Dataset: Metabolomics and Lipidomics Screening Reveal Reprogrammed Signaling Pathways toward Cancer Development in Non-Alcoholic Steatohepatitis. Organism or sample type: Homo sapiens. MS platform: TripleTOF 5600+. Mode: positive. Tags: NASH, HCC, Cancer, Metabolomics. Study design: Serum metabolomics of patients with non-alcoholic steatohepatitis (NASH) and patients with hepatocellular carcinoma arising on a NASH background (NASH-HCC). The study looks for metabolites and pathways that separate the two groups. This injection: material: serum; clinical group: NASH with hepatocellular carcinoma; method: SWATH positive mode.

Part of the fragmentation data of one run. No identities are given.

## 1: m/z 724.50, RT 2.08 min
over 33%	203.0536, 219.0249, 320.9446, 359.0316, 553.8624, 558.8723, 611.9540, 620.8421, 705.9494, 720.7196

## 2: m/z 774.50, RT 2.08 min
over 33%	203.0522, 722.4929, 732.6505, 733.5452, 758.2305, 759.2175, 760.2328
8 to 33%	281.0556, 522.6019, 680.8303

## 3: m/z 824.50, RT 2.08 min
over 33%	203.0510, 219.0217, 355.0620, 524.6161, 586.7175, 696.4651, 754.4457, 800.4243, 812.4514, 814.3905

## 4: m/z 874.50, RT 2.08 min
over 33%	203.0545, 219.0267, 754.4534, 766.8003, 810.4789, 814.3782, 850.5447, 853.8552, 857.4781, 857.6810

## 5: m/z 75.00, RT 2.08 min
over 33%	59.0577, 60.0434
8 to 33%	61.0394
up to 8%	53.0017, 55.0534, 57.0556, 58.0641, 61.0271, 69.0440, 70.0644

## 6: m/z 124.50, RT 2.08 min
over 33%	58.0645, 70.0644, 84.0433, 118.0843
8 to 33%	55.0528, 56.0485, 60.0438, 61.0104, 72.0798, 104.0512

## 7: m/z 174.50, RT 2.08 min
over 33%	70.0656, 118.0873, 157.0974, 162.1145, 169.0376
8 to 33%	56.0500, 59.0622, 61.0120, 135.0034, 141.0416

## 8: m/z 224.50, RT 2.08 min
over 33%	85.0294, 135.0008, 149.0222, 169.0356, 203.0514, 204.1231, 205.1567
8 to 33%	129.0697, 145.1011, 191.0166

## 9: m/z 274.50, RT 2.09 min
over 33%	149.0240
8 to 33%	80.9481, 135.0041, 150.0263, 150.9767, 203.0534, 205.0886
up to 8%	96.9227, 121.0278, 213.0003

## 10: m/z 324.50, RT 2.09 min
over 33%	135.0016, 203.0517
8 to 33%	80.9457, 150.9762, 169.0374, 194.0224, 234.9817, 301.1393
up to 8%	288.9244, 309.1568

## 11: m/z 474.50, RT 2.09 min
over 33%	341.0191, 429.0909, 445.1196, 446.1268
8 to 33%	147.0667, 221.0881, 342.0223, 369.1249, 430.0914, 447.1253

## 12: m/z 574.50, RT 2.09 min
over 33%	135.0023, 150.9757, 270.9767, 304.9758, 338.9221, 354.8924, 359.0295, 440.9309, 446.9796, 550.8959

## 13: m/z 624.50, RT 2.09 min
over 33%	221.0815, 281.0520, 355.0674, 356.0752, 610.1796, 611.1804
8 to 33%	266.9987, 352.8925, 400.9876, 612.1785

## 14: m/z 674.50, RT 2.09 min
over 33%	203.0530, 320.9458, 341.0167, 355.0710, 429.0886, 430.0870, 431.0855, 498.9226, 578.8649, 616.8212

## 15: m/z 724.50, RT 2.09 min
over 33%	203.0569, 304.9869, 308.9479, 359.0323, 422.9111, 428.9325, 622.8615, 634.8854, 674.7882, 712.5849

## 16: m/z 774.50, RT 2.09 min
over 33%	281.0585, 546.6133, 568.5994, 690.8337, 698.6777, 750.7188, 758.2256, 759.2026, 762.2377, 767.9932

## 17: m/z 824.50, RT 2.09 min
over 33%	219.0231, 281.0466, 638.5194, 694.4622, 696.4690, 700.4669, 712.7422, 734.7237, 736.6006, 776.9067

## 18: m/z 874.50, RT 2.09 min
over 33%	203.0529, 219.0269, 286.9272, 383.1134, 562.8455, 738.5677, 816.6714, 818.3370, 851.7519, 857.6205

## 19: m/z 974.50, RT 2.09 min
over 33%	219.0288, 802.4105, 809.7308, 815.9209, 896.6685, 943.6455, 955.6307, 955.7311, 957.8541, 972.2789

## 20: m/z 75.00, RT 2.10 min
over 33%	59.0576, 60.0430
8 to 33%	61.0396
up to 8%	53.0021, 55.0534, 56.0488, 58.0636, 69.0433, 70.0647, 72.0799

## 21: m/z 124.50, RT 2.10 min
over 33%	56.0499, 58.0654, 60.0439, 72.0800, 84.0446, 118.0854
8 to 33%	59.0486, 61.0109, 65.0393, 70.0646

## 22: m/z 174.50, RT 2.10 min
over 33%	70.0657, 118.0848, 141.0400, 157.0963, 162.1126, 169.0354
8 to 33%	59.0599, 85.0289, 135.0029, 152.0094

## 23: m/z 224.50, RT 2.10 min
over 33%	85.0290, 135.0032, 149.0244, 169.0372, 203.0541, 204.1242, 205.1582
8 to 33%	144.0983, 177.1300, 191.0120

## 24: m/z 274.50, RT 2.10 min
over 33%	149.0216
8 to 33%	135.0007, 150.0257
up to 8%	80.9462, 96.9203, 121.0272, 150.9757, 203.0517, 205.0843, 212.9985

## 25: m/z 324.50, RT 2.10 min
over 33%	135.0036, 203.0536
8 to 33%	80.9467, 96.9209, 150.9759, 194.0220, 197.9291, 212.9997, 234.9815, 301.1410

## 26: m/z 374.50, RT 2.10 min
over 33%	135.0041, 203.0541, 267.0008, 355.0727, 356.0693, 371.1053
8 to 33%	73.0471, 149.0249, 357.0693, 372.1042

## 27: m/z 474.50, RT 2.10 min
over 33%	341.0211, 429.0894, 445.1218, 446.1185, 447.1176
8 to 33%	221.0841, 281.0560, 342.0192, 369.1202, 430.0921

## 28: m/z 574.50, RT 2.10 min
over 33%	135.0000, 150.9749, 270.9505, 286.9398, 304.9704, 350.8954, 359.0307, 378.9260, 386.8370, 404.9506

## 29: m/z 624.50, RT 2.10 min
over 33%	355.0685, 610.1818, 611.1846, 612.1752
8 to 33%	150.9753, 221.0845, 266.9977, 356.0732, 357.0721, 613.1879

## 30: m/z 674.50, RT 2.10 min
over 33%	341.0150, 342.0261, 355.0748, 384.8536, 386.8379, 429.0884, 431.0889, 546.7277, 550.8859, 654.8390

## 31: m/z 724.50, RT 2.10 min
over 33%	203.0532, 370.8295, 375.0011, 462.9443, 504.9683, 568.6256, 658.8094, 672.7828, 675.8348, 714.6762

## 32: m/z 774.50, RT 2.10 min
over 33%	281.0518, 564.5917, 612.8759, 626.5371, 680.5131, 694.7739, 758.2091, 758.5931, 759.2322, 760.2249

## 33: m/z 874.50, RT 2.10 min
over 33%	203.0547, 219.0256, 596.8267, 680.7934, 686.6753, 814.8282, 836.8839, 838.7969, 858.6268, 864.6584

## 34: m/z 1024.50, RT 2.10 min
over 33%	219.0296, 714.7559, 782.4302, 844.3334, 852.6700, 930.7841, 972.5814, 974.7406, 1008.5464, 1011.5984

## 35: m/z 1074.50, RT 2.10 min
over 33%	754.8016, 790.6008, 872.6749, 916.6527, 918.4622, 1068.1355
8 to 33%	219.0182, 916.6142, 986.5572, 1042.8466

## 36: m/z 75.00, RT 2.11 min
over 33%	59.0588, 60.0450
8 to 33%	61.0409
up to 8%	53.0025, 53.0393, 55.0543, 56.0498, 58.8770, 59.8604, 69.0445

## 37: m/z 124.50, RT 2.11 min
over 33%	56.0502, 58.0657, 84.0443, 118.0874
8 to 33%	59.0727, 60.0449, 61.0103, 70.0658, 72.0812, 77.0389

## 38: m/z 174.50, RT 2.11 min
over 33%	70.0638, 118.0850, 141.0391, 152.0098, 157.0960, 162.1125, 169.0362
8 to 33%	135.0029, 149.0239, 163.0444

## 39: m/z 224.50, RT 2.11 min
over 33%	85.0271, 135.0020, 149.0214, 169.0369, 203.0517, 204.1228, 205.1586
8 to 33%	191.0134, 219.1719, 220.1820

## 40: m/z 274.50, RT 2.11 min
over 33%	149.0240
8 to 33%	135.0035, 150.0276, 203.0529, 205.0857
up to 8%	80.9483, 96.9219, 150.9770, 161.0961, 213.0002

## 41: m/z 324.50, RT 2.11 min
over 33%	135.0026, 203.0515
8 to 33%	150.9754, 169.0355, 194.0213, 234.9799, 270.9631, 280.9669, 288.9306, 301.1430

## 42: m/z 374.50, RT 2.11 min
over 33%	135.0042, 149.0252, 203.0545, 267.0010, 355.0737
8 to 33%	73.0472, 268.0005, 268.9969, 356.0755, 371.1042

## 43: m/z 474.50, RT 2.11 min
over 33%	341.0172, 369.1212, 429.0878, 445.1243, 446.1185, 447.1196
8 to 33%	295.1038, 342.0204, 343.0168, 430.0858

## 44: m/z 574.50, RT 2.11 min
over 33%	135.0054, 221.0870, 222.0886, 234.9879, 250.9477, 347.0252, 354.8991, 468.8269, 520.8575, 540.7654

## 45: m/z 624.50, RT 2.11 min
over 33%	355.0703, 610.1826, 611.1906
8 to 33%	135.0047, 203.0540, 221.0832, 281.0509, 356.0765, 357.0667, 612.1805

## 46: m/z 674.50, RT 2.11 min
over 33%	203.0500, 341.0139, 355.0656, 359.0382, 429.0899, 430.0886, 431.0821
8 to 33%	349.9366, 556.8436, 588.8278

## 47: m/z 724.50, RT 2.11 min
over 33%	203.0516, 219.0212, 350.8941, 383.0964, 446.6748, 454.8575, 500.7295, 572.8627, 678.7787, 713.2692

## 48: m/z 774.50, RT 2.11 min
over 33%	203.0526, 620.5345, 622.5440, 626.5371, 736.4671, 758.2009, 759.2419, 760.2187
8 to 33%	502.6100, 624.5372

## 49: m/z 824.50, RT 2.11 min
over 33%	203.0564, 219.0229, 383.1100, 540.5684, 582.5637, 640.5107, 694.5952, 746.8919, 814.8148, 816.3998

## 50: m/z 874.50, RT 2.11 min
over 33%	203.0557, 219.0260, 383.1210, 650.8193, 670.8108, 779.6044, 784.7151, 811.6977, 836.7980, 854.4583

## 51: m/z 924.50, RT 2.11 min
over 33%	649.7173, 730.7000, 905.4464, 906.2625, 907.2405, 908.2464, 922.0250
8 to 33%	219.0258, 694.7441, 910.2584

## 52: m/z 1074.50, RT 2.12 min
over 33%	112.8983, 114.8949, 203.0545, 802.6302, 890.5248, 930.7305, 991.0379, 1033.6425, 1040.4901, 1060.4691

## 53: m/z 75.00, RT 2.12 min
over 33%	59.0573, 60.0436
8 to 33%	53.0010, 61.0358
up to 8%	55.0539, 56.0499, 58.0646, 65.0387, 69.0432, 70.0652

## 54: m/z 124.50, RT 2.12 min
over 33%	56.0500, 58.0643, 60.0456, 70.0651, 84.0443, 118.0867
8 to 33%	59.0726, 61.0100, 72.0813, 104.0536

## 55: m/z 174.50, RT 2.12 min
over 33%	70.0653, 118.0865, 141.0399, 157.0958, 162.1121, 169.0357
8 to 33%	59.0604, 135.0010, 149.0225, 152.0078

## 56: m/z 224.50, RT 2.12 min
over 33%	85.0271, 135.0006, 169.0337, 203.0515, 204.1241, 205.1565
8 to 33%	129.0655, 149.0211, 191.0178, 220.1828

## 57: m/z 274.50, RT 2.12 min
over 33%	149.0239
8 to 33%	80.9469, 135.0028, 150.0259
up to 8%	57.0694, 82.9444, 96.9209, 121.0296, 203.0506, 205.0869

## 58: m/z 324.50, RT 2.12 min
over 33%	135.0032, 203.0512
8 to 33%	150.9765, 194.0221, 213.0022, 234.9819, 270.9622, 301.1437, 302.1239
up to 8%	80.9475

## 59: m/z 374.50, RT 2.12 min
over 33%	135.0036, 203.0539, 267.0006, 355.0707, 356.0748, 371.1043
8 to 33%	149.0241, 268.0005, 357.0706, 372.1026

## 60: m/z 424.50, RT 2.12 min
over 33%	135.0021, 150.9758, 207.0294, 221.0829, 234.9814, 295.1028
8 to 33%	236.9981, 281.0486, 341.0190, 359.0301

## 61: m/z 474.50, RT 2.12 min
over 33%	341.0181, 429.0891, 445.1187, 446.1225
8 to 33%	147.0643, 207.0297, 342.0155, 343.0175, 369.1179, 431.0818

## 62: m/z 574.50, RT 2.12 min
over 33%	135.0031, 150.9787, 234.9846, 292.9479, 308.9149, 396.9128, 403.0168, 516.9105, 530.8322, 534.1985

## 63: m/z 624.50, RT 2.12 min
over 33%	355.0709, 356.0746, 610.1852, 611.1860, 612.1887
8 to 33%	221.0863, 266.9979, 281.0496, 357.0710, 613.1999

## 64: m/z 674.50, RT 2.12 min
over 33%	203.0506, 341.0215, 355.0634, 359.0211, 429.0908, 430.0814, 431.0841, 502.7469, 566.5708, 658.6655

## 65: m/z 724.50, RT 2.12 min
over 33%	219.0289, 359.0365, 366.8795, 446.9930, 536.9013, 550.9100, 656.8220, 658.8261, 672.8040, 720.8488

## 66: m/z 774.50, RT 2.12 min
over 33%	606.5599, 758.2178, 759.2246, 760.2256
8 to 33%	359.0382, 419.0054, 444.6546, 688.7467, 733.7328, 762.2161

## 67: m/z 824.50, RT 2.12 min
over 33%	219.0289, 580.5562, 696.5059, 696.7704, 712.4559, 712.7274, 714.4401, 730.6261, 752.7247, 812.4058

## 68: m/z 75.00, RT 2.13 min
over 33%	59.0571, 60.0434
8 to 33%	61.0328
up to 8%	53.0016, 53.0383, 55.0540, 58.0644, 65.0387, 69.0434, 70.0661

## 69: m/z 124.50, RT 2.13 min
over 33%	56.0493, 58.0654, 60.0440, 70.0646, 84.0437, 118.0859
8 to 33%	55.0536, 59.0730, 61.0099, 72.0806

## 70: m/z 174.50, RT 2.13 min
over 33%	70.0654, 118.0865, 141.0422, 157.0972, 162.1127, 169.0364
8 to 33%	59.0598, 85.0294, 152.0102, 163.0452

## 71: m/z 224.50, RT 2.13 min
over 33%	85.0277, 135.0019, 149.0224, 169.0352, 203.0523, 204.1223, 205.1584
8 to 33%	206.1632, 219.1749, 220.1824

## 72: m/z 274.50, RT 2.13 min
over 33%	149.0245
8 to 33%	135.0034, 150.0262, 203.0527
up to 8%	80.9473, 96.9213, 150.9768, 205.0854, 213.0010, 234.9865

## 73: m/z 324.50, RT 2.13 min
over 33%	135.0010, 203.0509
8 to 33%	80.9460, 150.9756, 194.0208, 212.9969, 234.9810, 268.8966, 270.9592, 301.1389

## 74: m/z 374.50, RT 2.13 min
over 33%	135.0028, 203.0526, 266.9992, 355.0703, 356.0683, 371.1004
8 to 33%	73.0469, 149.0244, 357.0704, 372.0982

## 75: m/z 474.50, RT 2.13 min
over 33%	341.0204, 429.0897, 445.1205, 446.1211
8 to 33%	221.0865, 369.1237, 430.0879, 447.1202, 459.1798, 462.1429

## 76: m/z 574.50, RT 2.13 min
over 33%	135.0041, 234.9828, 250.9560, 350.8967, 355.0765, 488.8172, 520.8934, 550.8613, 551.1990, 552.2229

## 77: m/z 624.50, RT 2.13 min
over 33%	355.0688, 610.1819, 611.1836, 612.1799
8 to 33%	221.0835, 281.0502, 356.0739, 357.0651, 613.1906, 615.1304

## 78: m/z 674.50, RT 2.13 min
over 33%	341.0174, 343.0243, 355.0696, 357.0749, 418.9679, 429.0867, 434.9326, 458.9999, 652.8323, 662.7747

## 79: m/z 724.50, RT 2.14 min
over 33%	112.8978, 322.9483, 520.8998, 627.8149, 656.7858, 682.8127, 707.7556, 710.7594, 714.6854, 718.7270

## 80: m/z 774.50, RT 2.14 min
over 33%	112.8976, 203.0484, 596.8690, 636.8195, 684.4899, 724.7756, 758.2205, 759.2164, 760.2202, 772.8422

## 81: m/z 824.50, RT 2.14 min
over 33%	219.0284, 642.5085, 653.8828, 720.7047, 726.9128, 754.6631, 790.5902, 802.4200, 814.4011, 821.1534

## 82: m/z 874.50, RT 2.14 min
over 33%	203.0487, 383.1152, 696.7419, 780.4387, 792.5689, 800.4326, 828.6937, 853.8429, 863.6677, 865.8383

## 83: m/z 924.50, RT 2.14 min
over 33%	906.2441, 909.2595, 922.0253
8 to 33%	594.5527, 795.8524, 800.3846, 828.6694, 872.4553, 915.7010, 920.5107

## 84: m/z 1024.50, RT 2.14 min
over 33%	802.7961, 814.7069, 816.4081, 856.5771, 918.4895, 958.3790, 970.6198, 1006.2802, 1012.5977, 1014.5850

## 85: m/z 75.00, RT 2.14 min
over 33%	59.0583, 60.0441
8 to 33%	61.0377
up to 8%	51.0222, 53.0024, 53.0361, 55.0535, 56.0489, 58.0641, 69.0438

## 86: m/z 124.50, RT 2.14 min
over 33%	56.0483, 58.0641, 60.0436, 70.0639, 84.0432, 118.0860
8 to 33%	55.0535, 59.0482, 61.0102, 72.0800

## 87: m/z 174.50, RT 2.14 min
over 33%	70.0651, 118.0870, 141.0407, 157.0970, 162.1125, 169.0359
8 to 33%	59.0593, 149.0249, 152.0079, 163.0387

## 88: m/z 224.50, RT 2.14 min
over 33%	85.0287, 135.0033, 149.0252, 169.0378, 203.0541, 204.1244, 205.1592
8 to 33%	206.1632, 219.1753, 220.1829

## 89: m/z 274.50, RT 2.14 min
over 33%	149.0241
8 to 33%	135.0038, 150.0276, 203.0511
up to 8%	80.9480, 121.0286, 150.9771, 205.0876, 212.9994, 234.9820

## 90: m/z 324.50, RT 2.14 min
over 33%	135.0015, 203.0510
8 to 33%	80.9461, 150.9749, 162.0470, 169.0345, 194.0217, 212.9971, 234.9797, 301.1400

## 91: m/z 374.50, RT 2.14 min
over 33%	203.0526, 266.9996, 355.0711, 356.0706, 371.1004
8 to 33%	135.0018, 149.0236, 268.9906, 357.0692, 372.1012

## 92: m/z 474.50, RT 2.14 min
over 33%	341.0178, 429.0946, 445.1186, 446.1172
8 to 33%	207.0319, 221.0848, 342.0132, 369.1277, 431.0941, 447.1317

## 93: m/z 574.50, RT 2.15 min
over 33%	135.0013, 207.0140, 221.0897, 403.0069, 408.8468, 478.8500, 482.8790, 522.9205, 526.9975, 540.9133

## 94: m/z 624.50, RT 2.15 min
over 33%	355.0674, 610.1768, 611.1837, 612.1808
8 to 33%	221.0821, 281.0479, 356.0679, 357.0673, 371.1075, 613.1816

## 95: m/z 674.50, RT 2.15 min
over 33%	112.8942, 341.0100, 342.0233, 355.0659, 357.0589, 429.0855, 430.0858, 560.9022, 562.8804, 608.8398

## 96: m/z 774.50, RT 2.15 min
over 33%	503.1031, 620.5464, 758.2281, 759.2172, 760.2327, 763.1732
8 to 33%	415.0357, 446.9777, 566.5704, 654.8270

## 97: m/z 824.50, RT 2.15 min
over 33%	112.8961, 219.0346, 383.1142, 580.5706, 594.8226, 600.5331, 702.4509, 702.6530, 714.4463, 806.8077

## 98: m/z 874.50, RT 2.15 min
over 33%	203.0499, 785.7590, 805.2200, 808.6620, 825.6575, 831.5112, 833.5812, 836.7891, 840.7318, 853.6964

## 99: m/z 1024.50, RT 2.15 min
over 33%	796.4478, 812.4333, 866.6022, 1008.3936
8 to 33%	112.8945, 661.9547, 680.7991, 698.7951, 784.3740, 970.8130

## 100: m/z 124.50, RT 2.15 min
over 33%	56.0478, 58.0639, 59.0708, 70.0643, 84.0427, 118.0847
8 to 33%	55.0526, 60.0433, 61.0098, 72.0784
